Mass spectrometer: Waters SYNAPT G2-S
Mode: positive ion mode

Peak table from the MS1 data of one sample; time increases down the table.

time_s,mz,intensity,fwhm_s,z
174,231.139,8.1e2,6,-
174,236.168,5.6e2,14,-
174,144.035,5.3e2,17,-
175,237.148,1.5e3,7,-
175,135.117,1.3e3,6,-
175,249.149,1.3e3,5,-
175,442.129,9.4e2,5,-
175,149.133,5.7e2,5,-
175,223.095,5.6e2,10,-
176,121.102,4.0e3,7,-
176,395.226,4.0e3,6,-
176,427.168,3.5e3,6,1
176,285.131,3.5e3,4,-
176,195.175,3.0e3,5,-
176,413.176,2.6e3,7,-
176,801.384,2.5e3,3,-
176,107.086,2.2e3,6,-
176,389.218,1.9e3,6,-
176,387.163,1.7e3,6,-
176,227.128,1.5e3,4,-
176,395.164,1.4e3,6,-
176,235.168,1.3e3,6,-
176,389.139,1.2e3,7,-
176,433.182,1.2e3,5,-
176,321.167,1.0e3,8,-
176,443.135,1.0e3,5,-
176,473.172,7.7e2,7,-
176,269.157,5.6e2,4,-
176,203.128,5.3e2,9,-
176,339.177,5.0e2,9,-
176,219.194,4.9e2,4,-
176,237.114,4.5e2,9,-
176,251.164,4.5e2,7,-
176,145.008,4.0e2,6,-
176,311.183,3.7e2,8,-
176,281.137,3.7e2,9,-
177,102.013,5.1e3,32,-
177,267.157,4.8e3,6,-
177,130.008,2.7e3,32,-
177,253.142,1.4e3,6,-
